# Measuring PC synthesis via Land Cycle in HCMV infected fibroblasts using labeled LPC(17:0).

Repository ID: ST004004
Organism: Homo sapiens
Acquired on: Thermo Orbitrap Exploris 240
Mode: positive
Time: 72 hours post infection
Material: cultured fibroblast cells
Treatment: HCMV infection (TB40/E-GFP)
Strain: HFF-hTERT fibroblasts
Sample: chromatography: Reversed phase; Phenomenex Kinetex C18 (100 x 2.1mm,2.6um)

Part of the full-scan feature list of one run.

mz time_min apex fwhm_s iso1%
1071.7623 8.24 1.6e5 5 -
817.5785 8.24 1.5e5 16 -
821.6211 8.24 1.4e5 8 -
841.5788 8.24 1.3e5 7 -
826.5736 8.24 1.1e5 6 -
802.5743 8.25 6.1e5 8 46
624.2359 8.25 4.7e5 7 -
842.5629 8.25 2.6e5 6 65
707.5424 8.25 1.7e5 22 -
837.5472 8.25 1.4e5 14 -
860.6168 8.25 1.4e5 4 -
274.2741 8.25 1.3e5 4 -
846.6232 8.26 4.3e5 18 63
419.2427 8.26 1.3e5 14 -
773.6535 8.26 1.2e5 3 -
572.4881 8.26 1.1e5 3 -
613.1824 8.26 1.1e5 30 -
630.6186 8.27 7.0e5 5 48
869.7545 8.27 3.5e5 3 53
937.7999 8.27 2.5e5 4 -
877.6394 8.27 2.3e5 8 -
626.2342 8.27 2.3e5 6 -
562.4098 8.27 1.9e5 14 -
719.5402 8.27 1.8e5 8 -
897.7854 8.29 5.8e5 4 58
876.6705 8.29 5.7e5 4 44
1642.3373 8.29 3.8e5 2 114
625.2366 8.29 3.4e5 5 -
854.6898 8.29 3.0e5 4 60
858.6618 8.29 2.8e5 4 59
955.8100 8.29 2.4e5 5 -
823.1310 8.29 1.7e5 8 -
857.6611 8.29 1.2e5 4 -
731.6035 8.29 1.0e5 6 -
1646.3442 8.30 2.9e5 4 -
805.5941 8.30 1.4e5 3 -
1161.8058 8.30 1.4e5 3 -
848.6384 8.31 5.3e5 5 49
802.6845 8.31 4.3e5 7 37
648.6292 8.31 2.5e5 7 50
900.6489 8.31 2.5e5 7 56
786.6347 8.31 2.4e5 11 -
823.1612 8.31 2.2e5 6 56
965.6245 8.31 1.7e5 11 -
800.5557 8.31 1.1e5 11 -
836.1687 8.32 5.7e5 6 27
778.5730 8.32 5.7e5 7 53
852.6475 8.32 5.5e5 12 51
851.6389 8.32 5.4e5 8 -
628.5514 8.32 5.1e5 33 -
890.6628 8.32 4.5e5 14 72
894.6250 8.32 3.1e5 14 -
520.3630 8.32 3.0e5 11 -
477.4414 8.32 2.6e5 18 -
873.6411 8.32 2.1e5 11 -
730.5392 8.32 1.8e5 14 -
564.4318 8.32 1.7e5 51 -
869.6626 8.32 1.6e5 6 145
785.6526 8.32 1.5e5 6 -
610.5764 8.32 1.4e5 3 -
1389.8971 8.32 1.4e5 4 -
584.5613 8.32 1.3e5 7 -
933.6345 8.32 1.3e5 5 -
784.5090 8.32 1.0e5 16 -
818.1080 8.32 9.5e4 7 -
839.6792 8.33 6.8e5 6 34
824.6524 8.33 6.5e5 24 52
682.6340 8.33 4.5e5 4 37
862.6287 8.33 4.0e5 14 -
598.5403 8.33 3.7e5 4 44
203.0811 8.33 3.5e5 9 -
868.6040 8.33 2.1e5 18 63
866.5897 8.33 1.5e5 9 -
426.8210 8.33 1.5e5 7 -
506.9821 8.33 1.1e5 4 -
754.5369 8.33 1.0e5 9 -
762.6301 8.33 9.5e4 22 -
1242.5045 8.33 8.0e4 6 -
824.6148 8.34 5.2e5 11 78
897.6361 8.34 3.7e5 9 71
744.6503 8.34 2.4e5 4 32
603.4961 8.34 2.2e5 5 -
563.5032 8.34 1.8e5 4 -
626.5866 8.34 1.6e5 9 -
665.5114 8.34 1.6e5 4 -
203.0854 8.34 1.5e5 9 -
460.3058 8.34 1.4e5 18 -
546.3597 8.34 1.3e5 4 -
550.3523 8.34 1.3e5 7 -
572.4887 8.34 1.2e5 7 -
627.5899 8.34 1.1e5 4 -
1075.8707 8.35 3.5e5 4 46
660.5562 8.35 3.2e5 6 61
920.6442 8.35 2.7e5 10 -
895.6260 8.35 2.5e5 12 -
971.6410 8.35 2.4e5 10 -
644.5977 8.35 2.4e5 5 50
905.6614 8.35 2.0e5 10 -
833.1602 8.35 1.9e5 5 -
1172.8008 8.35 1.9e5 3 62
867.1534 8.35 1.5e5 4 -
588.5108 8.35 1.3e5 33 -
792.6381 8.35 1.2e5 12 -
494.4112 8.35 1.1e5 8 -
1150.8197 8.36 3.0e5 4 51
629.5546 8.36 2.7e5 19 -
632.5978 8.36 2.5e5 4 -
1064.7216 8.36 1.3e5 3 -
956.7403 8.36 1.1e5 3 74
503.3558 8.36 1.0e5 6 -
934.6392 8.36 1.0e5 4 -
687.6251 8.36 9.8e4 6 -
341.2686 8.36 9.2e4 25 -
477.9431 8.37 1.4e5 20 -
537.1659 8.37 9.4e4 25 -
796.5836 8.38 5.4e5 6 62
808.6653 8.38 3.1e5 6 -
818.5636 8.38 1.6e5 4 -
879.6715 8.38 1.4e5 8 -
671.6012 8.39 8.2e5 39 -
641.5463 8.39 5.0e5 4 -
636.5566 8.39 4.1e5 7 38
563.4285 8.39 3.6e5 72 -
786.6820 8.39 3.6e5 4 -
597.5090 8.39 3.4e5 5 37
720.6504 8.39 3.0e5 7 53
601.5209 8.39 3.0e5 8 -
696.6141 8.39 2.2e5 6 54
641.5119 8.39 2.0e5 7 51
591.5825 8.39 1.2e5 9 -
835.5272 8.39 1.1e5 21 -
772.7024 8.39 9.8e4 4 -
610.4096 8.39 9.5e4 7 -
398.3347 8.40 5.1e5 11 -
1000.7663 8.40 4.9e5 5 79
635.4651 8.40 4.4e5 4 48
1022.7479 8.40 3.8e5 4 63
858.6806 8.40 3.5e5 4 51
426.3194 8.40 2.3e5 10 -
695.7025 8.40 1.6e5 4 -
972.6445 8.40 1.3e5 9 -
988.6847 8.40 8.5e4 7 -
576.5714 8.41 8.2e5 4 38
636.5922 8.41 3.5e5 5 52
836.6961 8.41 3.2e5 4 42
1215.9929 8.41 2.7e5 3 83
640.6046 8.41 1.7e5 4 -
828.5865 8.41 1.5e5 5 -
687.4781 8.41 9.9e4 3 -
777.6469 8.41 9.7e4 10 -
688.6089 8.41 9.1e4 4 -
896.6290 8.41 8.9e4 4 -
366.3730 8.41 8.3e4 7 -
810.5273 8.41 7.2e4 19 -
594.5822 8.42 5.7e5 4 39
872.6375 8.42 4.0e5 22 -
806.6059 8.42 4.0e5 7 52
830.7077 8.42 3.8e5 4 30
893.6247 8.42 2.1e5 10 -
616.5636 8.42 2.0e5 4 50
693.5643 8.42 1.6e5 4 -
913.8173 8.42 1.1e5 3 -
889.6503 8.42 1.1e5 10 -
817.5807 8.42 1.0e5 13 -
742.6192 8.42 1.0e5 3 -
629.5110 8.42 9.6e4 4 -
393.2910 8.42 7.3e4 3 -
812.6985 8.43 7.3e5 4 -
852.6904 8.43 2.6e5 4 74
669.5781 8.43 1.6e5 5 -
469.2194 8.43 1.1e5 16 -
724.5272 8.43 9.2e4 9 -
221.1172 8.43 7.2e4 13 -
834.6796 8.44 5.1e5 5 -
780.6699 8.44 2.2e5 4 40
624.5563 8.44 1.4e5 6 -
625.5398 8.44 6.8e4 4 -
811.6663 8.45 4.3e5 10 41
861.6814 8.45 2.6e5 10 -
813.5455 8.45 2.3e5 26 -
522.5245 8.45 1.9e5 4 -
899.8027 8.45 1.8e5 4 77
569.5139 8.45 1.5e5 4 42
506.4797 8.45 1.5e5 7 -
806.6511 8.45 1.4e5 7 -
708.6494 8.45 1.2e5 7 -
630.5492 8.45 1.2e5 5 -
864.5726 8.45 9.5e4 10 -
1187.9986 8.45 9.2e4 3 -
405.2102 8.45 6.9e4 6 -
481.4251 8.46 4.9e5 6 36
524.5403 8.46 2.0e5 4 39
788.5476 8.46 1.7e5 17 -
844.5784 8.46 1.4e5 6 -
663.4950 8.46 1.2e5 6 -
790.6875 8.47 8.5e5 8 24
712.6453 8.47 7.1e5 7 55
822.5983 8.47 5.4e5 7 52
814.5617 8.47 1.5e5 23 -
659.4832 8.47 1.1e5 4 -
758.6481 8.47 8.9e4 4 -
656.6183 8.48 4.4e5 5 51
721.7185 8.48 3.8e5 7 59
776.6438 8.48 3.5e5 15 -
628.5869 8.48 3.1e5 6 43
607.4701 8.48 2.5e5 6 27
1160.0031 8.48 1.9e5 4 -
747.7154 8.48 1.7e5 4 -
862.6856 8.48 1.2e5 10 -
659.5965 8.48 1.1e5 22 -
660.4881 8.48 1.0e5 8 -
849.6549 8.48 9.9e4 11 -
707.7024 8.48 8.8e4 4 -
846.6791 8.49 5.7e5 5 60
824.6979 8.49 5.5e5 4 58
845.5827 8.49 9.3e4 7 -
998.7484 8.49 9.3e4 3 -
551.5510 8.50 9.0e5 4 30
652.6717 8.50 4.3e5 4 41
638.6561 8.50 1.1e5 4 -
818.7063 8.51 1.6e5 9 -
976.7661 8.51 1.2e5 4 -
802.6612 8.51 7.8e4 13 -
763.7292 8.52 5.9e5 4 44
684.5903 8.52 2.6e5 4 53
380.3524 8.52 1.5e5 4 -
648.6290 8.52 1.2e5 3 -
756.6350 8.53 2.4e5 5 50
826.5697 8.53 1.8e5 9 56
749.7138 8.53 1.3e5 6 -
578.5868 8.53 8.4e4 4 -
874.6371 8.53 8.3e4 7 -
503.3561 8.53 7.7e4 25 -
804.5883 8.55 5.0e5 7 46
622.6137 8.55 4.7e5 9 56
854.6637 8.55 3.2e5 15 44
564.6444 8.55 1.1e5 4 -
906.6170 8.55 7.0e4 10 -
278.2455 8.55 7.0e4 14 -
800.6524 8.56 7.2e5 16 46
823.6665 8.56 3.8e5 9 -
633.4858 8.56 2.2e5 4 -
819.6576 8.56 1.6e5 11 -
754.6716 8.56 1.5e5 4 -
656.5624 8.56 1.1e5 3 -
251.1642 8.56 1.0e5 18 -
536.4003 8.56 1.0e5 11 -
840.7298 8.56 9.9e4 4 -
637.5592 8.56 9.2e4 5 -
339.2893 8.57 6.0e5 4 25
740.6576 8.57 3.4e5 4 45
654.6030 8.57 3.4e5 5 43
1164.8340 8.57 2.6e5 4 73
595.5294 8.57 2.1e5 4 35
1186.8153 8.57 2.1e5 4 66
661.5188 8.57 1.3e5 4 49
732.5888 8.57 1.1e5 6 -
830.6038 8.57 8.7e4 6 -
705.5251 8.57 7.0e4 9 -
682.6346 8.58 4.9e5 5 48
848.6528 8.58 2.0e5 14 -
687.6266 8.58 9.6e4 11 -
575.5014 8.58 7.2e4 7 -
850.6326 8.59 3.1e5 5 -
478.4489 8.59 1.9e5 23 69
647.5009 8.59 9.2e4 3 -
634.4890 8.59 9.0e4 3 -
537.5354 8.59 8.3e4 25 -
773.7308 8.60 5.3e5 4 45
733.7183 8.60 3.0e5 4 65
672.6068 8.60 2.9e5 8 35
864.6454 8.60 2.6e5 16 -
808.6210 8.60 2.2e5 13 -
849.6836 8.60 2.1e5 10 -
694.5921 8.60 1.4e5 4 -
840.5742 8.60 1.3e5 21 -
690.6509 8.60 1.1e5 3 -
610.5936 8.60 1.0e5 7 -
553.5189 8.60 8.9e4 4 -
772.7342 8.60 8.7e4 4 -
385.2739 8.60 8.4e4 4 -
759.7149 8.60 8.0e4 4 -
726.6398 8.60 7.5e4 4 -
642.5474 8.60 6.8e4 3 -
850.6678 8.61 1.6e5 4 69
896.6373 8.61 8.6e4 3 -
479.4540 8.61 7.8e4 14 -
652.6239 8.62 9.2e4 9 -
724.5281 8.62 7.9e4 4 -
848.6161 8.63 1.3e5 9 60
623.5012 8.64 1.3e5 3 -
826.6318 8.65 3.7e5 10 61
666.6399 8.65 2.0e5 4 47
608.5980 8.65 1.5e5 4 -
802.5701 8.65 1.4e5 7 49
618.5460 8.65 1.3e5 4 46
773.6538 8.65 1.0e5 4 -
780.5881 8.66 4.7e5 6 43
860.6744 8.66 2.3e5 3 -
710.7140 8.66 2.0e5 3 -
590.5873 8.66 2.0e5 4 -
866.7431 8.66 1.8e5 3 54
782.6502 8.66 1.8e5 5 66
609.5932 8.66 1.2e5 4 -
964.6376 8.66 1.1e5 6 -
702.6397 8.66 1.0e5 4 -
691.5274 8.66 9.2e4 3 -
1085.7528 8.66 8.8e4 5 86
621.5447 8.66 8.4e4 6 -
361.2738 8.66 7.7e4 6 -
702.5430 8.66 7.1e4 10 -
632.6342 8.67 8.8e5 4 40
878.6871 8.67 6.6e5 4 51
899.8023 8.67 5.3e5 4 65
902.6668 8.67 4.9e5 5 52
850.6537 8.67 4.1e5 4 59
856.7050 8.67 3.2e5 4 48
893.6821 8.67 3.0e5 16 -
650.6447 8.67 3.0e5 4 50
1646.3690 8.67 2.9e5 3 131
871.7709 8.67 2.6e5 4 64
957.8254 8.67 2.4e5 4 49
686.5723 8.67 2.2e5 4 58
896.6484 8.67 2.2e5 5 -
922.6949 8.67 1.9e5 4 -
916.6787 8.67 1.8e5 11 67
680.6189 8.67 1.6e5 5 60
877.6898 8.67 1.5e5 4 -
885.7867 8.67 1.4e5 3 49
770.6662 8.67 1.3e5 3 -
892.6385 8.67 1.1e5 4 -
742.6929 8.67 9.6e4 6 -
919.6572 8.67 9.5e4 3 -
659.5016 8.67 8.6e4 6 -
610.4104 8.67 8.6e4 11 -
792.6707 8.67 8.4e4 8 -
1456.2219 8.67 7.3e4 3 -
780.6891 8.67 7.3e4 3 -
855.7084 8.67 6.8e4 3 -
603.5347 8.68 6.2e5 6 42
708.6500 8.68 3.1e5 4 42
764.6396 8.68 2.2e5 29 -
766.6752 8.68 1.6e5 4 -
761.7310 8.68 1.1e5 4 59
809.6241 8.68 9.5e4 16 -
970.6547 8.68 8.6e4 4 -
891.6657 8.68 8.1e4 11 -
698.2552 8.69 6.0e5 4 -
735.7341 8.69 5.1e5 4 50
699.2558 8.69 4.4e5 4 58
660.6127 8.69 9.9e4 11 62
371.1013 8.69 6.8e4 18 -
730.6136 8.70 7.8e5 4 57
680.7029 8.70 4.2e5 4 50
600.5561 8.70 1.2e5 9 -
652.6717 8.70 1.0e5 4 -
721.7185 8.70 8.7e4 3 -
692.6555 8.70 7.6e4 3 -
892.6787 8.71 5.7e5 15 -
656.5975 8.71 4.7e5 5 57
939.8344 8.71 4.2e5 4 54
615.5797 8.71 1.4e5 4 -
732.6499 8.71 1.3e5 4 -
605.5118 8.71 1.1e5 6 -
569.3667 8.71 8.7e4 24 -
645.5450 8.71 8.6e4 4 -
666.6876 8.71 7.8e4 4 -
662.5722 8.72 6.6e5 4 47
746.6660 8.72 4.9e5 5 49
667.5274 8.72 4.4e5 4 37
820.7027 8.72 2.7e5 4 65
684.6502 8.72 2.0e5 9 44
299.0617 8.72 1.1e5 7 -
904.7048 8.72 1.1e5 3 -
881.6829 8.72 8.7e4 15 -
681.4839 8.72 7.0e4 13 -
221.1172 8.72 6.9e4 13 -
565.5191 8.73 1.4e5 8 -
531.2716 8.73 7.5e4 10 -
784.6218 8.74 5.0e5 8 56
874.6540 8.74 3.0e5 24 55
830.6635 8.74 2.5e5 10 -
806.6034 8.74 2.5e5 7 50
850.6670 8.74 2.2e5 8 76
922.6590 8.74 1.9e5 11 65
808.6666 8.74 1.3e5 7 62
672.6290 8.74 1.2e5 8 49
974.6608 8.74 8.4e4 11 -
906.6724 8.75 3.4e5 9 31
896.6380 8.75 2.0e5 16 -
846.6805 8.75 8.0e4 6 -
828.5833 8.75 7.6e4 6 -
973.6567 8.78 1.7e5 10 -
895.6424 8.78 1.6e5 8 -
905.6695 8.79 6.1e5 9 -
706.6131 8.79 3.7e5 4 52
548.5038 8.79 2.9e5 3 34
838.1835 8.79 2.1e5 7 -
632.5977 8.79 2.1e5 3 44
790.7085 8.79 1.4e5 3 -
